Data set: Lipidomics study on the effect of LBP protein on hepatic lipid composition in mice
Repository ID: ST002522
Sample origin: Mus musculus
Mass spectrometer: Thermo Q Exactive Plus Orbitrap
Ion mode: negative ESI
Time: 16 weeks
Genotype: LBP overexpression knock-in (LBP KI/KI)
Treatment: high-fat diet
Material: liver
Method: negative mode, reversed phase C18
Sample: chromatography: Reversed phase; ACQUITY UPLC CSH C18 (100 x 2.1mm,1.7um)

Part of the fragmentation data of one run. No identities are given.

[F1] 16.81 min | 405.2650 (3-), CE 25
ProductMz | 156.9282 | 200.9172 | 200.9648 | 231.6915 | 268.9527 | 331.2646 | 645.8135
Rel. Int. | 236 | 316 | 350 | 268 | 502 | 999 | 198

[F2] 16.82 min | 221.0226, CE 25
ProductMz | 133.0435 | 177.0331 | 182.0241 | 221.0232
Rel. Int. | 76 | 999 | 62 | 835

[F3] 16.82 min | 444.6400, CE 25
ProductMz | 87.6523 | 126.9032 | 159.8608 | 185.2205 | 190.5829 | 444.6399
Rel. Int. | 18 | 420 | 18 | 17 | 19 | 999

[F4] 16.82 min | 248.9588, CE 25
ProductMz | 112.9838 | 154.9719
Rel. Int. | 999 | 35

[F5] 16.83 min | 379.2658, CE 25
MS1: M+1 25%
ProductMz | 132.9071 | 146.9603 | 148.8067 | 169.1205 | 174.9540 | 203.9212 | 213.0154 | 242.9410
Rel. Int. | 52 | 59 | 52 | 55 | 999 | 50 | 52 | 135

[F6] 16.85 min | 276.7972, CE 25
ProductMz | 126.9032 | 276.7972
Rel. Int. | 361 | 999

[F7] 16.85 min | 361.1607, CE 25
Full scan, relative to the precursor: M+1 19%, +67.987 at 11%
ProductMz | 123.8652 | 221.1520 | 236.1037 | 293.1737 | 361.1611
Rel. Int. | 61 | 594 | 999 | 730 | 308

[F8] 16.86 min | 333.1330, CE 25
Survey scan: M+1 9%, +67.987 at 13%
ProductMz | 144.8820 | 229.8548 | 265.1461
Rel. Int. | 31 | 41 | 999

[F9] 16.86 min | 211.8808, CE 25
ProductMz | 126.9031 | 211.8807
Rel. Int. | 999 | 241

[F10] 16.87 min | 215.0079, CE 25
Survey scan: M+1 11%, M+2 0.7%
ProductMz | 214.9581 | 215.0079 | 215.1269
Rel. Int. | 7 | 999 | 6

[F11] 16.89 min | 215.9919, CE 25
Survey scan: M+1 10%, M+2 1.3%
ProductMz | 125.8716 | 144.0071 | 157.8614 | 215.9914
Rel. Int. | 10 | 23 | 13 | 999

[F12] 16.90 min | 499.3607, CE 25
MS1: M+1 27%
ProductMz | 110.9339 | 125.0954 | 126.9029 | 168.0430 | 187.0954 | 226.9426 | 226.9684 | 235.7676 | 243.1221 | 251.8589 | 255.2311 | 261.1323 | 328.4052 | 330.7288 | 340.9899 | 349.9127 | 390.8994 | 499.3628
Rel. Int. | 129 | 999 | 204 | 130 | 482 | 200 | 185 | 102 | 498 | 99 | 971 | 497 | 98 | 100 | 129 | 102 | 96 | 578

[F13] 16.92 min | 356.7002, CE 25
ProductMz | 98.2594 | 105.4855 | 126.9032 | 142.4733 | 229.6457 | 301.5480 | 310.0190 | 356.7006
Rel. Int. | 54 | 45 | 837 | 51 | 66 | 65 | 41 | 999

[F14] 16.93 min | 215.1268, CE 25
ProductMz | 214.9586 | 215.0079 | 215.0561
Rel. Int. | 9 | 999 | 6

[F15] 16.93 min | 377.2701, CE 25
ProductMz | 97.8585 | 104.9521 | 104.9686 | 142.1388 | 197.2069 | 209.1553 | 252.2254 | 261.2619
Rel. Int. | 423 | 999 | 367 | 458 | 398 | 398 | 503 | 417

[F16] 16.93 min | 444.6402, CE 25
ProductMz | 126.9031 | 444.6400
Rel. Int. | 493 | 999

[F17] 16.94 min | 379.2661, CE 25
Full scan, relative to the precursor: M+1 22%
ProductMz | 144.8938 | 174.9542 | 228.9366 | 242.9418
Rel. Int. | 30 | 999 | 59 | 160

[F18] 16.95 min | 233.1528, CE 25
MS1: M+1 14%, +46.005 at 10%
ProductMz | 96.9215 | 97.0644 | 99.9239 | 100.9241 | 115.9194 | 116.9191 | 117.9270 | 126.9033 | 136.9306 | 144.9508 | 145.9224 | 159.0643 | 164.9249 | 176.9408 | 187.9339 | 188.9413 | 189.0910 | 233.1529
Rel. Int. | 36 | 176 | 50 | 68 | 31 | 111 | 48 | 75 | 50 | 72 | 32 | 362 | 218 | 85 | 42 | 131 | 35 | 999

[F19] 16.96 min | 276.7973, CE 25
ProductMz | 126.9032 | 276.7972
Rel. Int. | 347 | 999

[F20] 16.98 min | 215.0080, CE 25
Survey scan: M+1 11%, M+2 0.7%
ProductMz | 215.0079 | 215.0470 | 215.0568 | 215.1268
Rel. Int. | 999 | 6 | 9 | 5

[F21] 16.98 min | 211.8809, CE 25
ProductMz | 126.9032 | 211.8807
Rel. Int. | 999 | 232

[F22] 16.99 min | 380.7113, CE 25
ProductMz | 126.9032 | 227.8181 | 380.7115
Rel. Int. | 999 | 46 | 684

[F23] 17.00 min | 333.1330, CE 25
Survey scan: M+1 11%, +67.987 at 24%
ProductMz | 112.9841 | 126.9038 | 265.1459
Rel. Int. | 46 | 32 | 999

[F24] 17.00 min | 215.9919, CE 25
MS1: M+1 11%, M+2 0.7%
ProductMz | 125.8714 | 144.0071 | 157.8607 | 215.9917
Rel. Int. | 9 | 23 | 13 | 999

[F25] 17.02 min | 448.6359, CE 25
ProductMz | 126.2249 | 126.9031 | 133.4544 | 149.9662 | 157.5501 | 186.3000 | 341.6373 | 448.6362
Rel. Int. | 39 | 562 | 33 | 41 | 38 | 40 | 40 | 999

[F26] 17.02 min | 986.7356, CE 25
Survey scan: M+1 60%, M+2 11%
ProductMz | 78.9281 | 110.9311 | 126.9035 | 134.8775 | 463.2197 | 807.7208
Rel. Int. | 516 | 527 | 999 | 518 | 609 | 769

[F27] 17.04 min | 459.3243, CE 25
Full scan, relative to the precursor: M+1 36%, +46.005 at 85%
ProductMz | 98.2669 | 110.9343 | 126.2179 | 231.1227 | 459.3241
Rel. Int. | 40 | 39 | 35 | 39 | 999

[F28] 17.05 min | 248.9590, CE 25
ProductMz | 112.9838 | 154.9718
Rel. Int. | 999 | 73

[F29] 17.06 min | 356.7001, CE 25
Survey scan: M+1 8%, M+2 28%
ProductMz | 125.0966 | 126.9032 | 265.0169 | 318.2814 | 356.7008
Rel. Int. | 43 | 896 | 50 | 55 | 999

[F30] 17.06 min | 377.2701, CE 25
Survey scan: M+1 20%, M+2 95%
ProductMz | 77.1432 | 84.8047 | 86.3513 | 92.6134 | 98.2639 | 101.1850 | 127.4189 | 142.0027 | 150.5795 | 154.6664 | 212.6865 | 228.5927 | 238.4915 | 301.5556
Rel. Int. | 441 | 461 | 406 | 417 | 665 | 463 | 405 | 427 | 503 | 457 | 437 | 999 | 481 | 529

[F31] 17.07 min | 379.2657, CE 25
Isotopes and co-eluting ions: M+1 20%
ProductMz | 99.9162 | 110.9338 | 174.9537 | 199.9297 | 292.7432 | 333.0790
Rel. Int. | 147 | 240 | 999 | 141 | 147 | 134

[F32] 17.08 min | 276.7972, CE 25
ProductMz | 126.0043 | 126.9031 | 209.0794 | 231.1206 | 276.7971
Rel. Int. | 19 | 371 | 35 | 30 | 999

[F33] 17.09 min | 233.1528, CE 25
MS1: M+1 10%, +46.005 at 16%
ProductMz | 75.0054 | 97.0642 | 99.9240 | 100.9235 | 116.9188 | 117.9268 | 145.9223 | 159.0643 | 164.9275 | 176.9408 | 187.9357 | 188.9403 | 233.1528
Rel. Int. | 24 | 128 | 39 | 63 | 66 | 31 | 34 | 321 | 35 | 45 | 30 | 114 | 999

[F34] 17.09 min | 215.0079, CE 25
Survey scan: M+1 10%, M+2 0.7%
ProductMz | 214.9594 | 215.0078 | 215.0563
Rel. Int. | 7 | 999 | 8

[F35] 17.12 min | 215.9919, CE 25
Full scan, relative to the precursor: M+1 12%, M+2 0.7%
ProductMz | 125.8713 | 144.0071 | 157.8612 | 215.9914
Rel. Int. | 13 | 21 | 14 | 999

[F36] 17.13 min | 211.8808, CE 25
ProductMz | 126.9031 | 211.8807
Rel. Int. | 999 | 241

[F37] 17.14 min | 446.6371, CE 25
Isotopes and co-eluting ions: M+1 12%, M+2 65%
ProductMz | 126.9032 | 174.9530 | 242.9408 | 282.8035
Rel. Int. | 999 | 37 | 42 | 33

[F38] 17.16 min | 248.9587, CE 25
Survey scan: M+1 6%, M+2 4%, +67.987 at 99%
ProductMz | 112.9838 | 154.9717
Rel. Int. | 999 | 61

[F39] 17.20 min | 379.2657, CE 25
ProductMz | 174.9542 | 177.0231 | 184.8614 | 203.0548 | 242.9427 | 250.8419
Rel. Int. | 999 | 39 | 41 | 38 | 144 | 40

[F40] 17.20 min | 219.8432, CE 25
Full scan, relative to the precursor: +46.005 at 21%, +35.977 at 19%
ProductMz | 92.9258 | 160.8407 | 161.8552 | 219.8437
Rel. Int. | 19 | 56 | 28 | 999

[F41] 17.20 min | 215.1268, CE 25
ProductMz | 214.9591 | 215.0079 | 215.0468 | 215.0565 | 215.1255
Rel. Int. | 6 | 999 | 7 | 8 | 5

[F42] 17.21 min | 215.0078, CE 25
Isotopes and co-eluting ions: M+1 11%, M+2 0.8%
ProductMz | 214.9591 | 215.0079 | 215.0565
Rel. Int. | 5 | 999 | 8

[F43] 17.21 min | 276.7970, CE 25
ProductMz | 126.9032 | 276.7972
Rel. Int. | 402 | 999

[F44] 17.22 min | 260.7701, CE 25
ProductMz | 110.9366 | 125.0958 | 126.9032 | 187.0956 | 260.7703
Rel. Int. | 33 | 145 | 999 | 336 | 731

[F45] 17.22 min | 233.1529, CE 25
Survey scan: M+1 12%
ProductMz | 89.0250 | 97.0639 | 100.9241 | 115.9188 | 116.9190 | 117.9274 | 126.9032 | 136.9310 | 144.9513 | 145.9219 | 159.0643 | 164.9249 | 165.0174 | 176.9409 | 187.9323 | 188.9411 | 219.9245 | 233.1528
Rel. Int. | 27 | 116 | 84 | 47 | 94 | 42 | 67 | 43 | 50 | 46 | 322 | 256 | 27 | 51 | 41 | 185 | 27 | 999

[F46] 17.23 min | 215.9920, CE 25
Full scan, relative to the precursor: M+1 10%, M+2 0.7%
ProductMz | 125.8714 | 144.0072 | 157.8610 | 215.9918
Rel. Int. | 16 | 22 | 18 | 999

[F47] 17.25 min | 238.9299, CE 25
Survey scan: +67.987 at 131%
ProductMz | 102.9551 | 110.9471 | 112.9841 | 126.9032 | 171.0111 | 195.1375 | 195.1725 | 223.0271
Rel. Int. | 999 | 33 | 91 | 191 | 53 | 117 | 34 | 155

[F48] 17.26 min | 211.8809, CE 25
ProductMz | 126.9032 | 211.8808
Rel. Int. | 999 | 222

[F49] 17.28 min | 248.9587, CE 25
ProductMz | 112.9838 | 227.8654
Rel. Int. | 999 | 35

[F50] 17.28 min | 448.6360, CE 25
ProductMz | 126.9032 | 130.0018 | 188.1358 | 228.9277 | 273.3079 | 349.3351
Rel. Int. | 999 | 46 | 52 | 79 | 55 | 58

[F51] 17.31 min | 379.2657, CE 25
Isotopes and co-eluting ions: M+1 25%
ProductMz | 77.2128 | 78.6668 | 93.6846 | 100.3580 | 174.9541 | 227.7766 | 242.9422 | 301.5365
Rel. Int. | 69 | 78 | 72 | 71 | 999 | 166 | 127 | 103

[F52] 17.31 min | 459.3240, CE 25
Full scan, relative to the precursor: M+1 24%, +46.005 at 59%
ProductMz | 90.8395 | 110.5224 | 115.5417 | 127.9081 | 149.7303 | 229.5463 | 249.5622 | 263.2230 | 301.5212 | 312.5536 | 459.3241
Rel. Int. | 32 | 31 | 25 | 26 | 31 | 42 | 31 | 31 | 33 | 34 | 999

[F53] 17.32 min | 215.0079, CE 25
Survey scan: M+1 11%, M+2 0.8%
ProductMz | 214.9595 | 214.9689 | 215.0079 | 215.0470 | 215.0564 | 215.1268
Rel. Int. | 6 | 5 | 999 | 5 | 8 | 6

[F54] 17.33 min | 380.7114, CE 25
ProductMz | 126.9031 | 380.7111
Rel. Int. | 999 | 664

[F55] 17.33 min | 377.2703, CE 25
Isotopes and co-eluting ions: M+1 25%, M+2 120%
ProductMz | 81.0865 | 108.1570 | 229.5737 | 237.3659 | 276.3917 | 301.5491
Rel. Int. | 453 | 510 | 999 | 605 | 535 | 704

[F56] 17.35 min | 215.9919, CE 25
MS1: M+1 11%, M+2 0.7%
ProductMz | 125.8714 | 144.0069 | 157.8614 | 215.9919
Rel. Int. | 18 | 24 | 13 | 999

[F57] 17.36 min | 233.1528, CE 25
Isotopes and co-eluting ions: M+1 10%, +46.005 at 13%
ProductMz | 97.0643 | 99.9244 | 100.9242 | 112.9843 | 115.9190 | 116.9191 | 117.9274 | 126.9036 | 144.9508 | 145.9224 | 159.0643 | 164.9254 | 176.9404 | 187.9339 | 188.9419 | 211.8292 | 229.9503 | 233.1528
Rel. Int. | 142 | 27 | 82 | 26 | 27 | 77 | 44 | 38 | 53 | 36 | 290 | 92 | 68 | 30 | 138 | 25 | 35 | 999

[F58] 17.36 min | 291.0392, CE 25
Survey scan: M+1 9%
ProductMz | 189.2077 | 291.0394
Rel. Int. | 36 | 999

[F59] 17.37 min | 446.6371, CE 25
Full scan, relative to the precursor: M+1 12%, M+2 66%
ProductMz | 126.9032
Rel. Int. | 999

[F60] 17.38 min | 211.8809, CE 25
ProductMz | 126.9031 | 211.8806
Rel. Int. | 999 | 228

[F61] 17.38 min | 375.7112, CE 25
ProductMz | 78.6655 | 97.9032 | 102.4801 | 124.2835 | 129.2999 | 148.3964 | 183.9106 | 230.5905 | 249.6444 | 375.7112
Rel. Int. | 68 | 68 | 62 | 71 | 59 | 66 | 187 | 89 | 66 | 999

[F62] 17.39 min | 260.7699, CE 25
ProductMz | 125.0955 | 126.9032 | 187.0958 | 260.7699
Rel. Int. | 103 | 999 | 253 | 979

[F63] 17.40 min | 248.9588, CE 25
ProductMz | 112.9838 | 126.9035 | 136.9085 | 154.9718
Rel. Int. | 999 | 43 | 39 | 80

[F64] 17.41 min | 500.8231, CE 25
ProductMz | 92.9262 | 99.8698 | 102.9552 | 110.9337 | 114.0394 | 125.0956 | 126.9032 | 168.0369 | 187.0956 | 243.1217 | 255.2305 | 256.2348 | 261.1320 | 313.8647 | 334.8296 | 497.8316
Rel. Int. | 135 | 88 | 168 | 111 | 93 | 343 | 999 | 99 | 186 | 118 | 182 | 343 | 214 | 767 | 120 | 109

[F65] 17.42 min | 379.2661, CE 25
ProductMz | 101.0935 | 174.9543 | 184.8619 | 229.7682 | 242.9416
Rel. Int. | 53 | 999 | 108 | 58 | 151

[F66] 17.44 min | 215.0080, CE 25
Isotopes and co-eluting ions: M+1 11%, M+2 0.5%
ProductMz | 214.9592 | 215.0079 | 215.0563
Rel. Int. | 8 | 999 | 7

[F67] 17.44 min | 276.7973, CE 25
ProductMz | 126.9032 | 276.7971
Rel. Int. | 401 | 999

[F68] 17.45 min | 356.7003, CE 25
ProductMz | 126.9032 | 268.8488 | 310.9030 | 356.7002
Rel. Int. | 768 | 39 | 36 | 999

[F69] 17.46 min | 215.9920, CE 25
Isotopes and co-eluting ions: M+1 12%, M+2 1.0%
ProductMz | 125.8712 | 144.0070 | 157.8613 | 215.9914
Rel. Int. | 19 | 21 | 20 | 999

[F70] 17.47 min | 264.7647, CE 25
ProductMz | 96.9584 | 126.9032 | 144.8957 | 220.8116 | 264.7647
Rel. Int. | 209 | 999 | 33 | 62 | 748

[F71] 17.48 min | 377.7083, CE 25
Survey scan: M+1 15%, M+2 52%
ProductMz | 82.5220 | 301.5220 | 309.1727 | 346.9869 | 377.7085
Rel. Int. | 120 | 116 | 116 | 122 | 999

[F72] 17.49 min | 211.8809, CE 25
ProductMz | 126.9032 | 211.8807
Rel. Int. | 999 | 230

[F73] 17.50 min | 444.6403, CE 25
ProductMz | 126.9031
Rel. Int. | 999

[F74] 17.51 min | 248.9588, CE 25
ProductMz | 112.9838 | 126.9033 | 136.9077 | 154.9724
Rel. Int. | 999 | 32 | 39 | 75
